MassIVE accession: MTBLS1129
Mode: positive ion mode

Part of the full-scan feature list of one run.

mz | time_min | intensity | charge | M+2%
118.122 | 2.97 | 6.4e3 | - | -
569.312 | 2.97 | 4.4e3 | - | -
544.520 | 2.97 | 4.3e3 | 2 | -
564.358 | 2.98 | 1.1e4 | - | -
544.267 | 2.98 | 3.8e3 | 2 | -
522.203 | 2.98 | 6.0e3 | 2 | -
276.126 | 2.98 | 5.5e3 | - | -
374.227 | 2.99 | 4.2e3 | - | -
459.482 | 3.00 | 1.9e4 | - | -
459.232 | 3.00 | 1.9e4 | - | -
611.969 | 3.00 | 9.4e3 | 1 | -
612.636 | 3.00 | 5.4e3 | - | -
459.980 | 3.00 | 4.5e3 | - | -
535.607 | 3.00 | 4.1e3 | 1 | -
459.228 | 3.00 | 1.7e4 | 2 | -
666.347 | 3.00 | 1.2e4 | - | -
666.748 | 3.00 | 7.0e3 | - | -
666.146 | 3.00 | 6.4e3 | 1 | -
555.454 | 3.00 | 6.1e3 | 3 | -
555.624 | 3.00 | 5.9e3 | - | -
666.946 | 3.00 | 4.2e3 | - | -
555.292 | 3.00 | 3.5e3 | 2 | -
832.685 | 3.00 | 3.3e3 | 2 | -
832.930 | 3.00 | 3.0e3 | - | -
239.966 | 3.01 | 9.8e3 | - | -
183.185 | 3.01 | 5.9e3 | - | -
265.223 | 3.01 | 4.6e3 | - | -
616.662 | 3.01 | 3.7e3 | 3 | -
318.877 | 3.02 | 9.8e3 | - | -
188.918 | 3.02 | 9.0e3 | - | -
231.907 | 3.02 | 7.6e3 | - | -
120.081 | 3.02 | 6.4e3 | - | -
280.098 | 3.02 | 6.4e3 | - | -
88.022 | 3.02 | 6.4e3 | - | -
100.111 | 3.02 | 4.6e3 | - | -
783.365 | 3.02 | 4.1e3 | - | -
508.026 | 3.03 | 8.1e3 | - | -
507.776 | 3.03 | 7.0e3 | 2 | -
765.379 | 3.03 | 3.3e3 | 2 | -
535.555 | 3.04 | 1.0e4 | 3 | -
608.386 | 3.04 | 6.3e3 | - | -
802.823 | 3.04 | 3.4e3 | 2 | -
582.967 | 3.04 | 3.3e3 | 3 | -
215.092 | 3.05 | 4.7e3 | - | -
553.950 | 3.05 | 3.1e3 | 3 | -
274.965 | 3.05 | 3.9e3 | - | -
526.553 | 3.05 | 3.5e3 | - | -
239.969 | 3.06 | 9.3e3 | - | -
646.843 | 3.06 | 4.9e3 | 1 | -
526.307 | 3.06 | 3.2e3 | 2 | -
520.266 | 3.06 | 2.1e4 | 3 | -
779.897 | 3.06 | 7.1e3 | 2 | -
587.791 | 3.06 | 4.6e3 | 2 | -
532.916 | 3.06 | 4.4e3 | 3 | -
587.541 | 3.06 | 4.0e3 | 2 | -
360.213 | 3.06 | 3.5e3 | 1 | -
540.039 | 3.07 | 5.5e3 | - | -
540.044 | 3.08 | 5.9e3 | - | -
539.789 | 3.08 | 4.7e3 | 2 | -
364.649 | 3.08 | 3.9e3 | 2 | -
690.344 | 3.08 | 6.4e3 | 1 | 19
576.304 | 3.08 | 4.9e3 | 1 | -
491.733 | 3.08 | 4.8e3 | - | -
484.243 | 3.09 | 9.9e3 | 2 | -
481.236 | 3.09 | 6.0e3 | 3 | -
481.566 | 3.09 | 5.7e3 | - | -
588.869 | 3.09 | 3.0e3 | 2 | -
471.001 | 3.09 | 1.4e4 | - | -
491.257 | 3.09 | 7.4e3 | 3 | -
471.249 | 3.09 | 7.3e3 | - | -
466.244 | 3.09 | 4.2e3 | 2 | -
834.977 | 3.09 | 4.2e3 | 2 | -
491.931 | 3.09 | 3.8e3 | - | -
480.485 | 3.09 | 3.5e3 | - | -
569.640 | 3.09 | 3.4e3 | 3 | -
471.499 | 3.09 | 3.2e3 | - | -
940.489 | 3.09 | 3.1e3 | 2 | -
556.989 | 3.10 | 1.5e4 | 3 | -
639.978 | 3.10 | 4.5e3 | 3 | -
542.792 | 3.10 | 4.4e3 | 2 | -
736.380 | 3.10 | 4.2e3 | 2 | -
466.496 | 3.10 | 4.1e3 | - | -
652.411 | 3.10 | 3.9e3 | 1 | -
257.975 | 3.10 | 7.9e3 | - | -
423.573 | 3.11 | 5.0e3 | 3 | -
488.756 | 3.11 | 4.5e3 | - | -
757.882 | 3.11 | 4.1e3 | 2 | -
505.590 | 3.11 | 1.0e4 | 3 | -
488.506 | 3.11 | 3.6e3 | 2 | -
547.799 | 3.11 | 3.2e3 | 2 | -
651.004 | 3.11 | 3.2e3 | 3 | -
745.313 | 3.12 | 9.1e3 | 2 | -
548.050 | 3.12 | 4.1e3 | 2 | -
486.584 | 3.12 | 3.8e3 | 3 | -
491.886 | 3.12 | 3.4e3 | - | -
497.211 | 3.12 | 2.0e4 | 3 | -
509.858 | 3.12 | 5.0e3 | - | -
737.328 | 3.12 | 4.6e3 | 2 | -
484.561 | 3.12 | 4.0e3 | 3 | -
507.266 | 3.12 | 3.4e3 | - | -
674.687 | 3.13 | 1.8e4 | 3 | -
489.735 | 3.13 | 9.2e3 | 2 | -
507.018 | 3.13 | 8.8e3 | - | -
940.508 | 3.13 | 6.1e3 | 1 | 15
516.005 | 3.13 | 4.5e3 | 2 | -
687.339 | 3.13 | 3.7e3 | 3 | -
655.887 | 3.13 | 8.0e3 | 2 | -
326.826 | 3.13 | 7.4e3 | 3 | -
422.550 | 3.13 | 6.0e3 | 3 | -
633.320 | 3.13 | 5.2e3 | 2 | -
680.357 | 3.13 | 4.9e3 | 1 | 57
515.755 | 3.13 | 4.5e3 | 2 | -
273.166 | 3.14 | 1.9e4 | 1 | -
713.685 | 3.15 | 1.4e4 | 3 | -
229.139 | 3.15 | 1.2e4 | 1 | -
713.424 | 3.15 | 5.1e3 | - | -
217.107 | 3.16 | 7.2e3 | - | -
173.079 | 3.16 | 3.4e3 | - | -
562.305 | 3.16 | 3.4e3 | - | -
622.327 | 3.16 | 3.2e3 | - | -
260.185 | 3.16 | 5.0e3 | - | -
622.124 | 3.16 | 3.5e3 | - | -
840.443 | 3.17 | 6.3e3 | 1 | -
439.699 | 3.17 | 5.3e3 | 2 | -
521.021 | 3.17 | 4.6e3 | 2 | -
358.712 | 3.17 | 9.8e3 | 2 | -
204.105 | 3.17 | 7.5e3 | - | -
716.421 | 3.17 | 5.0e3 | 1 | -
520.767 | 3.17 | 4.1e3 | 2 | -
383.166 | 3.17 | 3.9e3 | - | -
377.686 | 3.17 | 3.3e3 | - | -
565.297 | 3.18 | 3.1e3 | - | -
241.105 | 3.19 | 3.2e3 | - | -
282.903 | 3.20 | 4.0e3 | - | -
257.975 | 3.20 | 7.6e3 | - | -
534.548 | 3.21 | 3.2e3 | - | -
271.114 | 3.22 | 5.0e3 | - | -
682.852 | 3.22 | 4.8e3 | 2 | -
682.601 | 3.22 | 3.7e3 | 2 | -
581.643 | 3.23 | 1.9e4 | 3 | -
601.522 | 3.23 | 3.2e3 | - | -
601.716 | 3.23 | 3.1e3 | - | -
576.323 | 3.24 | 6.9e3 | - | -
431.708 | 3.24 | 9.3e3 | 2 | -
576.071 | 3.24 | 5.6e3 | 2 | -
118.064 | 3.25 | 6.0e3 | - | -
645.339 | 3.25 | 7.5e3 | 2 | -
860.450 | 3.25 | 5.2e3 | - | -
860.122 | 3.25 | 3.9e3 | 3 | -
255.942 | 3.26 | 1.9e4 | - | -
645.594 | 3.26 | 8.3e3 | 2 | -
450.039 | 3.26 | 4.5e3 | - | -
232.169 | 3.26 | 3.1e3 | - | -
339.048 | 3.26 | 8.0e3 | 1 | -
645.841 | 3.26 | 6.0e3 | - | -
633.337 | 3.26 | 3.3e3 | - | -
259.203 | 3.27 | 1.1e4 | 1 | -
622.851 | 3.27 | 4.2e3 | 2 | -
406.049 | 3.28 | 1.3e4 | 1 | 9
666.345 | 3.28 | 3.1e3 | 1 | -
203.063 | 3.28 | 8.3e3 | - | -
554.285 | 3.28 | 5.2e3 | - | -
553.779 | 3.29 | 1.7e4 | - | -
553.528 | 3.29 | 1.3e4 | 2 | -
737.703 | 3.29 | 9.1e3 | 3 | -
631.090 | 3.30 | 5.7e3 | 2 | -
199.188 | 3.30 | 4.0e3 | - | -
256.168 | 3.30 | 3.4e3 | - | -
841.112 | 3.30 | 3.2e3 | 3 | -
631.339 | 3.30 | 8.2e3 | - | -
641.818 | 3.30 | 3.5e3 | 2 | -
717.710 | 3.31 | 5.9e3 | 3 | -
315.077 | 3.31 | 4.3e3 | - | -
538.785 | 3.31 | 4.2e3 | 2 | -
538.536 | 3.31 | 3.7e3 | 2 | -
584.817 | 3.31 | 4.6e3 | - | -
584.568 | 3.31 | 3.4e3 | 2 | -
748.875 | 3.31 | 3.2e3 | - | -
976.442 | 3.32 | 7.7e3 | 3 | -
732.588 | 3.32 | 6.1e3 | 2 | -
732.837 | 3.32 | 5.8e3 | 2 | -
976.112 | 3.32 | 4.8e3 | 3 | -
576.644 | 3.32 | 3.5e3 | - | -
732.337 | 3.32 | 3.5e3 | 1 | -
285.131 | 3.32 | 3.1e3 | - | -
712.369 | 3.33 | 7.0e3 | - | -
575.988 | 3.33 | 4.3e3 | - | -
576.652 | 3.33 | 3.9e3 | - | -
369.146 | 3.33 | 3.9e3 | - | -
651.539 | 3.33 | 3.7e3 | - | -
651.742 | 3.33 | 3.6e3 | - | -
742.070 | 3.33 | 3.2e3 | - | -
854.434 | 3.33 | 3.1e3 | - | -
185.114 | 3.33 | 1.3e4 | - | -
830.595 | 3.33 | 1.2e4 | - | -
712.011 | 3.33 | 1.1e4 | - | -
830.760 | 3.33 | 9.1e3 | - | -
846.466 | 3.33 | 7.5e3 | - | -
940.294 | 3.33 | 6.9e3 | - | -
830.926 | 3.33 | 4.4e3 | - | -
752.398 | 3.33 | 4.3e3 | 2 | -
996.712 | 3.33 | 4.2e3 | - | -
849.764 | 3.33 | 4.2e3 | 2 | -
781.414 | 3.33 | 3.2e3 | 3 | -
849.969 | 3.33 | 3.2e3 | - | -
651.059 | 3.34 | 1.8e4 | - | -
705.476 | 3.34 | 1.6e4 | - | -
939.849 | 3.34 | 1.4e4 | - | -
939.960 | 3.34 | 1.4e4 | - | -
766.778 | 3.34 | 1.3e4 | - | -
939.741 | 3.34 | 1.2e4 | 3 | -
940.183 | 3.34 | 9.4e3 | - | -
712.153 | 3.34 | 9.4e3 | - | -
906.010 | 3.34 | 8.6e3 | - | -
257.975 | 3.34 | 7.4e3 | - | -
996.509 | 3.34 | 5.9e3 | - | -
574.306 | 3.34 | 5.2e3 | 2 | -
996.611 | 3.34 | 5.0e3 | - | -
767.087 | 3.34 | 4.8e3 | - | -
574.557 | 3.34 | 4.6e3 | - | -
591.644 | 3.34 | 4.0e3 | 3 | -
726.861 | 3.34 | 3.9e3 | 2 | -
574.057 | 3.34 | 3.9e3 | - | -
906.279 | 3.34 | 3.8e3 | - | -
756.204 | 3.34 | 3.8e3 | - | -
907.230 | 3.34 | 3.7e3 | - | -
247.083 | 3.34 | 3.5e3 | - | -
944.177 | 3.34 | 3.4e3 | - | -
755.860 | 3.34 | 3.2e3 | - | -
552.548 | 3.34 | 3.2e3 | - | -
651.132 | 3.34 | 1.4e4 | - | -
611.975 | 3.34 | 1.0e4 | 3 | -
664.615 | 3.34 | 5.9e3 | - | -
651.286 | 3.34 | 5.9e3 | - | -
665.021 | 3.34 | 5.2e3 | 3 | -
664.744 | 3.34 | 5.0e3 | - | -
756.026 | 3.34 | 3.5e3 | - | -
771.242 | 3.34 | 3.1e3 | - | -
846.269 | 3.35 | 1.6e4 | - | -
762.378 | 3.35 | 7.0e3 | 2 | -
604.622 | 3.35 | 3.4e3 | - | -
756.387 | 3.35 | 3.2e3 | - | -
679.851 | 3.35 | 7.0e3 | 2 | -
680.105 | 3.35 | 6.1e3 | - | -
679.601 | 3.35 | 4.3e3 | 1 | -
746.692 | 3.35 | 4.3e3 | - | -
906.467 | 3.35 | 4.1e3 | - | -
689.346 | 3.35 | 3.8e3 | - | -
846.571 | 3.35 | 3.7e3 | - | -
746.524 | 3.36 | 6.2e3 | - | -
895.824 | 3.36 | 5.1e3 | - | -
895.622 | 3.36 | 5.0e3 | - | -
746.683 | 3.36 | 4.4e3 | - | -
895.423 | 3.36 | 3.8e3 | - | -
536.280 | 3.36 | 1.8e4 | 2 | -
240.150 | 3.36 | 1.6e4 | - | -
534.789 | 3.36 | 5.4e3 | - | -
746.516 | 3.36 | 4.7e3 | - | -
534.538 | 3.36 | 4.2e3 | 2 | -
746.860 | 3.36 | 3.9e3 | - | -
896.025 | 3.36 | 3.1e3 | - | -
870.012 | 3.37 | 1.1e4 | - | -
870.207 | 3.37 | 7.7e3 | - | -
869.809 | 3.37 | 7.7e3 | 1 | -
870.414 | 3.37 | 7.4e3 | - | -
870.612 | 3.37 | 3.7e3 | - | -
712.714 | 3.37 | 3.6e3 | 3 | -
738.141 | 3.37 | 3.1e3 | - | -
725.179 | 3.37 | 8.1e3 | 3 | -
870.216 | 3.37 | 8.0e3 | - | -
792.388 | 3.37 | 7.6e3 | 3 | -
725.011 | 3.37 | 6.9e3 | 3 | -
792.057 | 3.37 | 5.6e3 | 3 | -
869.609 | 3.37 | 3.7e3 | - | -
594.549 | 3.38 | 1.5e4 | - | -
594.297 | 3.38 | 1.1e4 | 2 | -
595.048 | 3.38 | 5.1e3 | - | -
257.135 | 3.38 | 3.5e3 | - | -
927.433 | 3.38 | 3.4e3 | 2 | -
766.702 | 3.39 | 4.7e3 | - | -
719.372 | 3.39 | 3.2e3 | 2 | -
819.943 | 3.40 | 1.6e4 | - | -
819.691 | 3.40 | 1.6e4 | 2 | -
819.442 | 3.40 | 9.9e3 | 1 | -
655.755 | 3.40 | 8.8e3 | 1 | -
656.555 | 3.40 | 5.2e3 | - | -
726.915 | 3.40 | 4.4e3 | 2 | -
719.620 | 3.40 | 4.2e3 | 2 | -
727.162 | 3.40 | 3.9e3 | - | -
663.745 | 3.40 | 3.9e3 | - | -
624.334 | 3.40 | 3.3e3 | - | -
655.955 | 3.41 | 1.7e4 | - | -
656.154 | 3.41 | 1.5e4 | - | -
656.357 | 3.41 | 1.0e4 | - | -
257.979 | 3.41 | 7.4e3 | - | -
755.054 | 3.41 | 4.0e3 | - | -
663.545 | 3.41 | 4.0e3 | - | -
786.918 | 3.41 | 3.1e3 | 2 | -
784.605 | 3.41 | 3.2e3 | - | -
991.377 | 3.42 | 1.2e4 | - | -
933.059 | 3.42 | 9.5e3 | - | -
933.181 | 3.42 | 7.2e3 | - | -
991.501 | 3.42 | 6.7e3 | - | -
933.296 | 3.42 | 4.8e3 | - | -
613.091 | 3.42 | 4.8e3 | 2 | -
830.358 | 3.42 | 4.7e3 | - | -
991.628 | 3.42 | 4.5e3 | - | -
612.836 | 3.42 | 3.5e3 | 2 | -
881.449 | 3.42 | 4.5e3 | - | -
614.578 | 3.43 | 3.9e3 | 2 | -
614.326 | 3.43 | 3.3e3 | 2 | -
203.063 | 3.43 | 9.7e3 | - | -
388.191 | 3.43 | 8.8e3 | 2 | -
282.907 | 3.43 | 3.7e3 | - | -
274.968 | 3.43 | 3.2e3 | - | -
842.598 | 3.44 | 7.6e3 | - | -
842.400 | 3.44 | 7.4e3 | 1 | -
406.048 | 3.44 | 6.6e3 | 1 | -
842.799 | 3.44 | 6.4e3 | - | -
843.000 | 3.44 | 4.2e3 | - | -
269.133 | 3.45 | 3.2e3 | - | -
758.992 | 3.46 | 3.1e3 | - | -
185.022 | 3.46 | 7.6e3 | - | -
846.011 | 3.46 | 4.4e3 | - | -
845.809 | 3.46 | 4.3e3 | - | -
118.064 | 3.47 | 6.3e3 | - | -
846.211 | 3.47 | 3.9e3 | - | -
638.016 | 3.47 | 3.4e3 | 3 | -
760.660 | 3.48 | 7.2e3 | 2 | -
760.408 | 3.48 | 5.8e3 | 2 | -
592.254 | 3.48 | 3.8e3 | 2 | -
834.607 | 3.48 | 6.4e3 | - | -
835.005 | 3.48 | 5.8e3 | - | -
834.410 | 3.48 | 5.8e3 | - | -
573.279 | 3.48 | 4.6e3 | 2 | -
563.116 | 3.48 | 4.4e3 | - | -
304.247 | 3.49 | 1.1e4 | 1 | -
282.907 | 3.49 | 4.1e3 | - | -
808.796 | 3.49 | 8.7e3 | - | -
809.399 | 3.49 | 6.0e3 | - | -
229.143 | 3.49 | 4.1e3 | - | -
610.574 | 3.50 | 1.5e4 | - | -
813.428 | 3.50 | 1.3e4 | 3 | -
610.329 | 3.50 | 1.0e4 | 2 | -
808.999 | 3.50 | 9.8e3 | - | -
284.054 | 3.50 | 5.4e3 | - | -
620.063 | 3.50 | 5.4e3 | - | -
808.595 | 3.50 | 4.6e3 | 1 | -
619.809 | 3.50 | 3.9e3 | 2 | -
605.822 | 3.50 | 3.7e3 | 2 | -
826.077 | 3.50 | 3.1e3 | 3 | -
331.209 | 3.50 | 8.8e3 | 1 | -
262.073 | 3.50 | 6.4e3 | - | -
606.071 | 3.50 | 5.2e3 | - | -
284.057 | 3.50 | 4.9e3 | - | -
611.077 | 3.50 | 4.9e3 | - | -
678.521 | 3.50 | 3.4e3 | 3 | -
678.688 | 3.51 | 4.8e3 | - | -
814.226 | 3.51 | 3.4e3 | - | -
318.878 | 3.52 | 1.1e4 | - | -
151.035 | 3.52 | 7.2e3 | - | -
100.111 | 3.52 | 5.0e3 | - | -
257.975 | 3.52 | 7.4e3 | - | -
183.077 | 3.52 | 3.5e3 | - | -
645.842 | 3.53 | 1.7e4 | 2 | -
860.786 | 3.53 | 9.4e3 | 3 | -
646.594 | 3.53 | 9.1e3 | - | -
655.579 | 3.53 | 5.8e3 | - | -
98.982 | 3.53 | 4.4e3 | - | -
655.328 | 3.53 | 3.8e3 | 2 | -
524.666 | 3.53 | 3.8e3 | - | -
873.432 | 3.53 | 3.3e3 | 3 | -
882.887 | 3.54 | 1.2e4 | 2 | -
601.580 | 3.54 | 7.0e3 | 3 | -
193.131 | 3.54 | 3.6e3 | - | -
177.953 | 3.54 | 3.2e3 | - | -
601.911 | 3.55 | 5.3e3 | 3 | -
901.862 | 3.55 | 3.5e3 | 2 | -
893.877 | 3.55 | 3.3e3 | 2 | -
167.548 | 3.55 | 3.2e3 | - | -
697.541 | 3.55 | 3.1e3 | - | -
712.050 | 3.55 | 6.1e3 | 3 | -
888.470 | 3.56 | 6.9e3 | 2 | -
888.732 | 3.56 | 5.9e3 | - | -
683.360 | 3.56 | 4.6e3 | - | -
710.780 | 3.56 | 4.1e3 | - | -
686.161 | 3.56 | 1.7e4 | - | -
857.699 | 3.56 | 1.4e4 | - | -
857.447 | 3.56 | 1.3e4 | 2 | -
686.562 | 3.56 | 1.1e4 | - | -
857.197 | 3.56 | 7.5e3 | 1 | -
710.983 | 3.56 | 7.5e3 | - | -
686.762 | 3.56 | 6.5e3 | - | -
853.453 | 3.56 | 5.8e3 | 2 | -
711.384 | 3.56 | 5.7e3 | - | -
787.168 | 3.56 | 5.6e3 | - | -
786.916 | 3.56 | 5.3e3 | 2 | -
571.970 | 3.56 | 4.6e3 | 3 | -
788.606 | 3.56 | 4.4e3 | - | -
683.165 | 3.56 | 4.2e3 | - | -
